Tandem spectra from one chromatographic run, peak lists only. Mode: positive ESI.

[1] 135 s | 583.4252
```text
  525.3726 <1000>
  583.4206 <129>
  184.0745 <128>
  524.3655 <109>
  507.3655 <67>
```

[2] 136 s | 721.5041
```text
  721.5018 <1000>
  663.4485 <60>
  661.3229 <50>
  690.4189 <42>
  562.3289 <40>
  663.4066 <36>
  685.4516 <34>
  616.1672 <34>
  184.0740 <33>
  622.2897 <32>
  616.1938 <32>
  547.3603 <27>
  546.3611 <27>
  562.3107 <25>
  563.3143 <24>
  562.8204 <23>
  191.1577 <20>
  661.3853 <19>
```

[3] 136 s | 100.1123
```text
  55.0584 <1000>
  83.0882 <676>
  100.1145 <549>
  53.0422 <49>
```

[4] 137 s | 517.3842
```text
  461.1831 <1000>
  517.3829 <820>
  405.1276 <312>
  405.1136 <213>
  223.0518 <173>
  350.1870 <155>
  349.0601 <150>
  321.2317 <119>
  237.1446 <89>
  457.1749 <88>
  335.1812 <61>
  434.2579 <52>
  237.1622 <49>
  213.1613 <48>
```

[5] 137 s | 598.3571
```text
  598.3535 <1000>
  100.1127 <139>
  562.3087 <129>
  581.2328 <121>
  104.1102 <93>
  538.2823 <84>
  525.3649 <83>
  524.3731 <83>
  506.2792 <61>
  581.2601 <44>
  506.3697 <41>
  499.2977 <20>
```

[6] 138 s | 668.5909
```text
  100.1139 <1000>
  651.3284 <600>
  564.3087 <425>
  539.1982 <390>
  184.0730 <328>
  610.4066 <249>
  651.2878 <228>
  524.3569 <205>
  651.3750 <171>
  547.3619 <157>
  525.3707 <154>
  253.2249 <107>
  219.1649 <99>
  595.2661 <55>
```

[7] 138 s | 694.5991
```text
  694.5968 <1000>
  100.1138 <129>
  579.5346 <98>
  634.4382 <22>
  577.4814 <21>
  184.0746 <19>
  677.4717 <18>
  636.4224 <15>
  636.4493 <12>
  279.2324 <12>
  83.0860 <11>
  525.3766 <7>
  562.3170 <7>
  55.0558 <6>
  634.3129 <5>
```

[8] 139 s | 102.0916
```text
  60.0480 <1000>
  102.0935 <919>
  60.0846 <146>
  58.0691 <72>
  74.0990 <54>
```

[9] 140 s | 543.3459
```text
  543.3447 <1000>
  506.3609 <118>
  104.1075 <76>
  513.8061 <52>
  459.2193 <45>
  341.3057 <34>
  506.2894 <29>
  162.9486 <19>
  447.2227 <19>
  240.1028 <16>
  316.9478 <12>
  184.0739 <11>
  323.2235 <10>
  504.8050 <10>
  447.2901 <10>
  86.0984 <8>
  59.0632 <7>
  513.8304 <7>
```

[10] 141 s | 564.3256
```text
  564.3256 <1000>
  331.1466 <501>
  235.1485 <360>
  465.2228 <92>
  220.1256 <83>
  237.1650 <66>
  505.2587 <64>
  223.1501 <63>
  313.1327 <47>
  100.1142 <38>
  225.0660 <21>
```

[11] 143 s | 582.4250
```text
  524.3717 <1000>
  582.4238 <118>
  184.0742 <107>
  506.3615 <71>
```

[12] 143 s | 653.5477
```text
  653.5450 <1000>
  59.0631 <114>
  636.2850 <56>
  524.3759 <34>
  593.4738 <26>
  184.0755 <17>
  580.2316 <16>
  525.3829 <16>
  371.2172 <15>
  525.3646 <14>
  371.2390 <14>
  88.0788 <12>
  371.2532 <11>
  554.4498 <9>
  219.1845 <9>
  101.1179 <8>
  186.0730 <6>
```

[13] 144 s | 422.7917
```text
  422.7940 <1000>
  321.2106 <660>
  323.2238 <234>
  184.0739 <202>
  222.0201 <156>
  240.0989 <78>
  112.9941 <73>
  192.9549 <70>
  362.2484 <69>
  104.1111 <66>
  381.2445 <56>
  243.1142 <45>
  162.9452 <37>
  243.1439 <34>
```

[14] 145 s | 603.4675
```text
  321.2108 <1000>
  603.4664 <670>
```

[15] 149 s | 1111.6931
```text
  546.3527 <1000>
  1111.7045 <351>
  487.2834 <42>
```

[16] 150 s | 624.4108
```text
  624.4144 <1000>
  59.0633 <172>
  520.2704 <102>
  525.3696 <97>
  562.3107 <95>
  607.4508 <50>
  564.1722 <47>
  504.3072 <46>
  221.0817 <45>
  184.0729 <43>
  100.1138 <29>
  571.4606 <23>
  483.3536 <22>
  295.1072 <21>
  594.2952 <18>
  589.4708 <18>
  564.3553 <17>
  526.2874 <17>
```

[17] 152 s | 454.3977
```text
  454.3969 <1000>
  437.3752 <428>
  241.1547 <268>
  240.1519 <244>
  239.1514 <242>
  133.0854 <90>
  135.0937 <61>
  89.0600 <59>
  240.1636 <54>
  419.3593 <38>
  391.3593 <37>
  135.0870 <37>
  437.3417 <35>
  177.1091 <35>
  401.3455 <30>
  90.0661 <28>
  355.2268 <28>
  151.1002 <27>
```

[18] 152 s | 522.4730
```text
  184.0730 <1000>
  522.4750 <791>
  504.3430 <549>
  469.3897 <453>
  88.1144 <352>
  505.4172 <214>
  104.1094 <165>
  379.1050 <148>
  505.2443 <128>
  322.0338 <119>
  449.1527 <81>
  100.1134 <73>
  504.4071 <43>
```

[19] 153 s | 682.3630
```text
  682.3622 <1000>
  637.3033 <245>
  581.2422 <121>
  525.1798 <25>
```

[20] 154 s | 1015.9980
```text
  659.2854 <1000>
  736.4075 <824>
  1015.9962 <595>
  737.4135 <59>
  637.3033 <45>
```

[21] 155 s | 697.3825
```text
  637.3052 <1000>
  581.2429 <299>
  525.1794 <72>
```

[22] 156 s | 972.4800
```text
  637.3052 <1000>
  654.3325 <302>
  972.4804 <212>
  581.2439 <157>
```

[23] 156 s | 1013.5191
```text
  637.3052 <1000>
  736.4097 <976>
  1013.5180 <301>
  654.3326 <245>
  581.2407 <138>
  974.9305 <81>
```

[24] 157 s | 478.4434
```text
  478.4463 <1000>
  88.1136 <808>
  418.2020 <176>
  443.3492 <164>
  88.0793 <146>
  100.1111 <103>
  415.3552 <100>
  309.1963 <87>
  251.1439 <78>
  355.2206 <70>
  311.2920 <43>
```

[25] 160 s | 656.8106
```text
  639.3085 <1000>
  637.3078 <329>
  583.2449 <295>
  656.8130 <128>
  581.2418 <122>
  582.2418 <50>
  640.3129 <47>
  525.1793 <41>
```

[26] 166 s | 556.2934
```text
  539.2543 <1000>
  556.2922 <413>
  159.0807 <188>
  483.1938 <129>
  100.1122 <115>
  231.0799 <43>
```

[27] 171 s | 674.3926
```text
  674.3959 <1000>
  433.1545 <475>
  614.1885 <216>
  100.1128 <123>
  377.0916 <107>
  616.1769 <94>
  532.2582 <69>
  575.2894 <30>
  184.0726 <27>
  636.4425 <23>
  614.3443 <20>
```

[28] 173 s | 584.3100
```text
  584.3118 <1000>
  539.2547 <730>
  159.0806 <169>
  483.1887 <97>
  231.0785 <54>
  175.0138 <40>
  253.1206 <36>
```

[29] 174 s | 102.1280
```text
  102.1295 <1000>
  60.0478 <830>
  60.0842 <156>
  74.0996 <75>
  58.0680 <70>
```

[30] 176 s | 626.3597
```text
  626.3586 <1000>
  88.1141 <132>
  433.3709 <123>
  539.2450 <63>
  167.0683 <38>
  539.2826 <29>
  88.0786 <28>
  527.3434 <23>
  609.4100 <17>
  355.0707 <14>
  100.1165 <13>
  527.4569 <12>
  159.0836 <6>
```

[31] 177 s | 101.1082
```text
  84.0910 <1000>
  56.0606 <797>
  59.0631 <517>
  55.0574 <498>
  83.0854 <66>
  53.0433 <48>
```

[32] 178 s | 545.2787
```text
  435.1697 <1000>
  545.2789 <391>
  229.0029 <372>
  183.0414 <177>
  379.1061 <105>
```

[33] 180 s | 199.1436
```text
  199.1468 <1000>
  157.9745 <825>
  157.0995 <436>
  98.9774 <373>
  116.9501 <215>
  57.9369 <144>
  98.9606 <123>
  87.0590 <118>
  85.9432 <117>
  140.0032 <112>
  138.9701 <93>
  180.9751 <85>
  113.9838 <67>
  158.0073 <60>
```

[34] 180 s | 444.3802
```text
  444.3791 <1000>
  59.0621 <329>
  399.2556 <117>
  323.2296 <111>
  100.1146 <62>
  381.3718 <51>
  315.2534 <46>
  427.2885 <40>
  185.1178 <27>
  175.9167 <17>
```

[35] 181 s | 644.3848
```text
  644.3907 <1000>
  435.1706 <974>
  545.2826 <506>
  531.2610 <141>
  229.0023 <128>
  379.1031 <119>
  459.2854 <90>
  183.0423 <68>
```

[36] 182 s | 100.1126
```text
  55.0583 <1000>
  83.0882 <678>
  100.1148 <531>
  53.0421 <45>
```

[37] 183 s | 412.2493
```text
  412.2480 <1000>
  100.1135 <854>
  275.2578 <197>
  83.0851 <78>
  313.1441 <40>
```

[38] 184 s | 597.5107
```text
  219.1752 <1000>
  562.4852 <75>
  579.4987 <70>
  580.3670 <54>
  319.2266 <49>
```

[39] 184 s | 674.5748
```text
  329.2446 <1000>
  330.2468 <951>
  614.5087 <492>
  100.1145 <435>
  575.4122 <322>
  575.3425 <296>
  557.4527 <197>
  161.1315 <122>
  367.2808 <122>
  368.2808 <108>
  574.3187 <108>
  532.2594 <104>
  390.2704 <89>
  575.3077 <85>
  614.2006 <79>
  545.3195 <75>
  237.1780 <69>
  575.4435 <62>
```

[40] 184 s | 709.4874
```text
  709.4849 <1000>
  608.5078 <86>
  323.2250 <85>
  324.2292 <79>
  649.2308 <78>
  184.0730 <77>
  100.1162 <38>
  608.4910 <32>
  668.4902 <23>
  185.0827 <18>
```

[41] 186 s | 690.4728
```text
  690.4680 <1000>
  630.4778 <582>
  184.0731 <179>
  630.3582 <64>
  649.4521 <50>
  629.4773 <43>
```

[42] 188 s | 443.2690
```text
  323.2265 <1000>
  443.2669 <622>
  309.2115 <427>
  383.2464 <239>
  383.2802 <63>
```

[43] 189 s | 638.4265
```text
  638.4254 <1000>
  59.0627 <185>
  593.3657 <53>
  582.2421 <50>
  363.1798 <25>
  526.1837 <24>
  621.3220 <23>
  309.2061 <9>
  307.1026 <9>
```

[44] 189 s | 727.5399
```text
  667.5179 <1000>
  443.2699 <206>
  309.2102 <137>
  607.4976 <96>
  727.5374 <91>
  323.2262 <91>
  383.2506 <74>
```

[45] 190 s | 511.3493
```text
  511.3531 <1000>
  59.0633 <130>
  455.1338 <85>
  184.0730 <43>
  250.1117 <31>
  100.1125 <25>
  331.2115 <18>
```

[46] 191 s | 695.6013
```text
  351.3076 <1000>
  695.6006 <297>
  580.5392 <53>
```

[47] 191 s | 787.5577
```text
  443.2607 <1000>
  787.5549 <707>
  727.5484 <262>
  309.2086 <136>
  667.5211 <70>
  635.4813 <54>
  383.2481 <45>
  727.4625 <42>
```

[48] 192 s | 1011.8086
```text
  1011.8110 <1000>
  667.5183 <978>
  727.5452 <172>
  309.2084 <62>
```

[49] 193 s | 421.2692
```text
  421.2690 <1000>
  169.0269 <584>
  113.0001 <146>
  339.2038 <67>
  256.9958 <67>
  309.2098 <36>
  314.0119 <34>
  326.0470 <33>
  198.9612 <29>
  321.1478 <28>
  338.1902 <28>
  320.1645 <25>
```

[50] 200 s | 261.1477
```text
  98.9766 <1000>
  159.0402 <284>
  140.0022 <261>
  160.0352 <252>
  99.9800 <180>
  201.0644 <148>
  201.0247 <98>
  177.0721 <92>
  158.9915 <88>
  141.0031 <81>
  54.9938 <77>
  220.0535 <51>
```

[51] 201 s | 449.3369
```text
  449.3386 <1000>
  59.0648 <578>
  414.3343 <98>
  147.1159 <50>
  197.0087 <39>
  100.1131 <31>
  366.2119 <26>
```

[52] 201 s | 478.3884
```text
  88.1132 <1000>
  478.3851 <764>
  88.0772 <452>
```

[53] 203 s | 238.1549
```text
  238.1557 <1000>
  154.1013 <161>
  88.0758 <153>
  196.9158 <137>
  179.0840 <130>
  84.0838 <119>
  98.9709 <97>
  168.1099 <42>
```

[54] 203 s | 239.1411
```text
  239.1445 <1000>
  197.0885 <214>
  127.0478 <105>
  100.1171 <76>
  154.0878 <71>
  152.9174 <63>
  105.0354 <52>
  163.0880 <49>
  152.0608 <47>
  110.0287 <40>
  197.1071 <36>
  155.0418 <32>
  59.0534 <20>
  169.0995 <17>
  163.0700 <16>
  128.0374 <14>
```

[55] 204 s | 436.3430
```text
  436.3425 <1000>
  391.2850 <595>
  149.0224 <551>
  279.1614 <138>
  167.0324 <84>
  100.1145 <69>
  261.1667 <65>
  71.0884 <30>
  353.2034 <28>
  327.0227 <27>
  113.1278 <27>
```

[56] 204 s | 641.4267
```text
  219.1746 <1000>
  582.3904 <179>
  458.3918 <93>
```

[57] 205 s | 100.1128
```text
  55.0579 <1000>
  83.0879 <665>
  100.1144 <540>
  53.0421 <45>
```

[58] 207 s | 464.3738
```text
  464.3677 <1000>
  74.0974 <483>
  429.0890 <451>
  447.1269 <266>
  429.3772 <201>
  341.0189 <181>
  309.1865 <132>
  165.0925 <118>
  88.1076 <118>
  365.1817 <96>
  343.0180 <93>
  343.0363 <93>
  419.3232 <34>
  365.2572 <32>
  305.2066 <29>
```

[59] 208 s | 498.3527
```text
  399.2518 <1000>
  372.9689 <811>
  199.0732 <379>
  463.3882 <312>
  299.1614 <301>
  403.0182 <233>
  316.9046 <206>
  100.1139 <174>
  344.9344 <161>
  337.2421 <160>
  399.2734 <145>
  445.3677 <122>
  83.0864 <106>
  237.1486 <45>
```

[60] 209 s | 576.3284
```text
  531.2768 <1000>
  576.3332 <834>
  119.0856 <255>
  397.1982 <179>
  477.3647 <124>
  307.1096 <77>
  133.0653 <69>
  516.2166 <43>
```

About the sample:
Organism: Homo sapiens
Sample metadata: clinical group: healthy control; method: reversed-phase LC-MS, positive mode, QTOF; material: plasma; treatment: rest
Dataset: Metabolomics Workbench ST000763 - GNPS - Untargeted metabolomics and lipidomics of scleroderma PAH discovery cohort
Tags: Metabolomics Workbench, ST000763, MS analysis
